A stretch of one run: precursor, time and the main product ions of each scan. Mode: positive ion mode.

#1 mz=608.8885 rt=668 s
strong (>30%): 200.9517
medium (5-30%): 135.0026 158.9662 190.9122 226.0744 226.9521 243.9420 265.9561 268.9359 268.9756 270.9679 281.1489 281.9303 291.9694 336.9245 336.9590 337.0642 362.9703 385.2628 387.9280 407.3605 437.1937 446.8968 475.3816 515.8912 605.4242 606.4186 606.8941

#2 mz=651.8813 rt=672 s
strong (>30%): 158.9620 226.9512 243.9424
medium (5-30%): 107.9658 137.1161 160.0758 200.9524 228.9517 242.9203 252.8779 265.9632 286.9535 299.1254 310.9180 312.9638 315.1894 321.2887 336.9514 378.8282 380.9422 385.1644 407.2750 446.9168 472.9149 492.8560 575.4581 615.4791 649.3688

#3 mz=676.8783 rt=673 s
strong (>30%): 200.9512 336.9302
medium (5-30%): 129.9861 158.1618 158.9647 199.9511 216.9110 226.9528 243.9497 265.9645 270.9751 301.9077 303.9861 347.2726 362.9308 366.3834 366.8979 369.8735 371.2488 372.2541 378.9248 393.3052 404.9128 454.3028 498.9200 499.2445 588.8031 608.8816

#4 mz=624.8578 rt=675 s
strong (>30%): 216.9255 226.9501 352.8937
medium (5-30%): 135.0031 150.1300 173.0775 200.9499 218.9176 226.9827 237.1107 267.1205 284.9086 296.9426 300.9996 336.9310 352.9484 354.8803 398.8749 404.9095 420.8818 422.8789 430.8970 476.8727 489.0750 490.7885 492.2799 559.2585 622.4133

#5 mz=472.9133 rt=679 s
strong (>30%): 200.9502
medium (5-30%): 129.9812 132.9880 134.9995 151.0719 158.9641 185.1187 200.9792 201.9508 202.9617 203.0751 214.2572 221.9634 226.9537 235.1370 258.1277 265.9689 286.1559 294.9382 304.2767 335.1080 339.1311 407.1308 407.2151 415.3436 470.2657 470.3304 471.3237

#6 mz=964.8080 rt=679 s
strong (>30%): 226.9501 352.9050 498.9141 556.8596 692.8710
medium (5-30%): 133.9868 218.9166 227.9570 294.9431 362.9222 393.0870 420.8727 421.9033 422.8874 430.9026 455.8596 467.9036 472.8877 488.8480 557.9009 558.8527 559.0391 566.8701 589.8256 625.8869 648.5873 692.8210 825.7175

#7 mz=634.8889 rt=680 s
strong (>30%): 226.9503
medium (5-30%): 136.1142 150.1264 158.9628 216.9245 224.9765 227.9579 243.9341 257.9319 267.1639 294.9367 362.9291 364.9277 365.1292 393.3007 405.1845 430.9143
weak (<5%): 181.0815 255.1587 262.1521 265.1023 366.8958 432.4153 533.4524 633.3193

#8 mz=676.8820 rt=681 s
strong (>30%): 200.9521 336.9252
medium (5-30%): 129.9854 137.0543 158.9658 200.9834 219.0907 226.9514 235.0485 261.1323 265.9656 268.9412 294.9382 326.8855 338.9259 356.2557 382.2255 404.9172 439.2217 443.9265 448.9345 472.3698 474.9339 515.8406 541.3753 592.4046 613.5464 674.5781

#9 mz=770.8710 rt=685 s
strong (>30%): 226.9515 294.9386 362.9279 430.9112
medium (5-30%): 158.9616 159.9717 200.9504 227.9534 228.9596 334.0573 354.8887 363.9220 376.9692 378.2609 395.8911 401.9727 421.9499 427.2440 437.1945 437.9106 489.9021 490.8893 498.8992 498.9383 517.3986 640.8433 660.8519 677.8619

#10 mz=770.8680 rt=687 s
strong (>30%): 226.9520 362.9225
medium (5-30%): 134.9987 158.9620 216.9179 227.9580 228.9574 242.9323 265.9611 294.9396 303.1656 352.8931 363.9446 379.9245 430.9134 431.0177 431.9313 434.9103 455.3404 472.9011 498.9080 519.9930 567.8961 571.4348 655.8499 685.8168 767.6736 768.5433

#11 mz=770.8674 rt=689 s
strong (>30%): 226.9525 294.9380 362.9245
medium (5-30%): 141.0540 158.9662 184.0782 216.9274 222.9532 227.9514 228.9541 270.9792 277.1467 353.9029 363.9301 364.9576 385.2805 396.9024 404.9238 420.9050 430.9099 431.9289 498.8977 532.8965 566.8603 581.9533 659.1356 749.5443 768.6959

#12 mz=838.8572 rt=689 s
strong (>30%): 226.9527 362.9226 430.9140
medium (5-30%): 135.0046 158.9656 163.0095 200.9577 216.9281 227.9555 294.9411 317.1135 362.9757 381.2636 422.8835 432.9056 432.9821 498.9010 499.8981 500.9107 551.8944 566.8817 567.8896 634.8836 665.5585 684.8523 699.4443 834.7831 835.5596

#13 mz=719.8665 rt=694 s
strong (>30%): 226.9499 242.9322 243.9395 430.9169
medium (5-30%): 158.9628 159.9641 202.9482 255.9779 265.9730 294.9437 312.9128 321.1870 336.9246 362.9261 363.1870 363.2856 370.8771 377.9008 379.9049 446.9016 447.9086 472.8987 506.8597 540.9036 556.8128 647.5357 649.5477 686.9247

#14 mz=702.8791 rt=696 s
strong (>30%): 226.9506
medium (5-30%): 151.0750 158.9642 227.9556 288.9413 294.9416 295.9486 326.9049 362.9260 430.9138 498.9107 566.8563 699.6483
weak (<5%): 90.9721 107.9653 124.1160 227.2104 288.1198 311.2256 343.2166 352.8958 364.9379 395.3094 422.8581 431.9425 630.5671

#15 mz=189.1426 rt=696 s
strong (>30%): 134.0971 149.1198 189.1402
medium (5-30%): 106.0695 118.9733 119.0775 120.9700 122.0934 130.9592 131.0754 135.1048 148.1129 150.1217 159.0368 159.1021 160.1128 172.1047 173.1103 174.1175 174.9360 175.1256
weak (<5%): 149.1925

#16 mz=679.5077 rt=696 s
strong (>30%): 158.9615 200.9527 226.9502 336.9281 352.8973
medium (5-30%): 90.9740 129.9886 135.0056 201.9460 270.9736 271.9788 294.9429 308.0842 310.9272 363.0659 363.9273 377.2245 382.1864 434.8800 455.2202 478.8343 525.3148 541.3869 541.4888 572.4946 675.6170 677.4479 677.4960

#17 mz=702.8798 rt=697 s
strong (>30%): 226.9512
medium (5-30%): 135.0098 158.9610 227.9520 228.9565 239.9596 243.9530 268.9707 294.9373 308.9054 362.9238 370.8427 430.9103 492.8621 552.5149 557.8701 699.6089
weak (<5%): 159.9692 216.9200 299.9160 312.9269 321.2441 336.9333 429.2908 431.9215 498.9070 500.8960 533.3454

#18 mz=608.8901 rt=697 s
strong (>30%): 200.9525
medium (5-30%): 107.9631 130.9888 135.0037 158.9614 162.0500 190.9239 197.9722 201.9543 216.9171 218.9118 226.9529 249.1560 265.9622 268.9358 270.9806 294.9427 336.9271 345.2065 347.2209 430.9418 446.8933 493.2820 539.3185 541.2846 544.1638 606.3649 606.8755

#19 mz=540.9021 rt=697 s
strong (>30%): 135.0000 200.9515
medium (5-30%): 113.0593 132.9779 132.9963 158.9653 159.9692 197.9694 209.0724 217.1076 226.9487 253.1013 254.9474 268.9446 270.9746 301.1373 308.3041 309.0909 310.1287 321.2405 334.9744 336.9350 380.3305 383.1106 388.8857 496.1991 539.2400
weak (<5%): 480.2242

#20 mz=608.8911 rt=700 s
strong (>30%): 200.9510
medium (5-30%): 129.9832 132.9867 135.0001 158.9578 200.9904 201.9480 218.9229 226.9532 227.9511 247.0862 257.0354 265.9787 268.9340 277.0854 281.0951 292.9219 311.9339 327.2348 336.9276 356.8985 362.9197 377.0877 378.9217 404.2649 434.8846 471.3238 573.3021

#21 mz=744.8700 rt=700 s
strong (>30%): 200.9529 336.9268
medium (5-30%): 158.9618 226.9498 265.9594 268.9380 270.9758 274.1087 283.0403 287.0791 337.0475 338.9297 338.9590 341.0140 352.8944 358.9316 362.9318 406.9543 447.9064 463.3346 472.8928 515.8950 521.1564 541.4265 582.8768 659.1215 685.4160 741.5301

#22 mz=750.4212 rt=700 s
strong (>30%): 226.9468 709.3759 710.3781
medium (5-30%): 158.9617 218.9217 227.9481 270.9645 284.9083 325.0783 338.9367 345.9305 362.9408 393.2968 405.9132 430.9157 439.2135 448.9009 480.8901 489.9973 514.9055 540.8848 548.8983 598.8452 663.8510 711.3774 711.4974 712.3784 747.5905

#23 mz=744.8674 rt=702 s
strong (>30%): 158.9648 226.9552 265.9704 336.9295 404.9122 472.8972 540.8881 608.8681
medium (5-30%): 158.9940 169.0013 200.9522 201.9543 270.9817 333.9480 401.9725 402.9507 409.1908 418.9218 430.9198 453.1943 468.8743 469.9328 473.9298 545.8641 560.9059 573.5230 709.3703 719.8636

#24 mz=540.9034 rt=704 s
strong (>30%): 200.9501 226.9545 270.9802
medium (5-30%): 100.9867 123.0364 132.9867 135.0059 158.9619 177.0509 199.9881 202.9626 268.9461 268.9938 284.1508 284.2918 295.1515 331.9693 337.0651 393.2940 472.3200 474.4027 488.5467 520.5827 538.3536 538.4229 538.5783 539.3422 539.3753

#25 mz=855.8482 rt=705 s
strong (>30%): 200.9518 226.9490 379.9289 447.8937
medium (5-30%): 158.9637 246.9527 294.9352 305.1814 362.9329 365.0520 381.2902 446.8971 448.9450 468.8016 497.1088 498.8975 513.9643 514.8752 514.9043 515.1381 515.8814 515.9198 546.8231 556.8557 608.8781 666.8209 777.8159 786.5210

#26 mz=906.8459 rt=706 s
strong (>30%): 226.9519 294.9405 362.9272 430.9176 498.9060 566.8878
medium (5-30%): 158.9677 227.9472 239.0863 268.9625 270.9867 363.9232 364.9380 401.9550 404.9091 422.8849 430.9733 431.9128 437.8797 506.9211 546.1558 570.9748 574.8475 658.1622 693.8524 705.4069 707.6022 797.8791

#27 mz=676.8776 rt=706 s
strong (>30%): 336.9296 404.9173
medium (5-30%): 90.9764 133.0039 158.9642 200.9508 202.9619 226.9538 265.9630 268.9411 268.9625 269.9655 270.9735 294.9359 346.9153 379.9137 401.9231 404.3406 408.0065 430.9108 472.9018 473.9159 540.9010 543.0256 590.8370 605.5268 606.3988 610.9036

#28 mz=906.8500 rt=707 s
strong (>30%): 226.9501 294.9387 362.9264 430.9148 498.9058 566.8909 634.8832
medium (5-30%): 129.9890 158.9660 159.0398 216.9238 227.9587 296.9467 299.1834 310.9176 311.9291 353.9108 363.9191 364.9314 404.0357 409.1924 420.8851 543.2517 565.8113 576.9955 595.8629 759.3298 860.8016

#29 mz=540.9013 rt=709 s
strong (>30%): 158.9650 200.9525
medium (5-30%): 129.9862 135.0029 184.8920 185.8837 201.9515 223.1369 226.9483 241.0183 247.1339 277.1792 337.1489 426.0683 480.2242 533.2858 538.5914 539.1893
weak (<5%): 256.1309

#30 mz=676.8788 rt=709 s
strong (>30%): 200.9532 226.9481 336.9297
medium (5-30%): 138.0678 158.9655 161.0181 174.1261 201.9572 216.9288 253.1045 268.9316 268.9544 328.9373 333.9481 338.9235 349.2301 362.9368 363.2971 379.3144 379.8921 384.8734 401.9367 420.9040 430.9047 434.8922 472.8893 473.2760 488.8568

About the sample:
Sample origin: Acropora yongei
Mass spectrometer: maXis
Extract: 70% methanol
Material: coral tissue extract
Method: C18 UPLC, positive ESI, maXis Q-TOF
Dataset: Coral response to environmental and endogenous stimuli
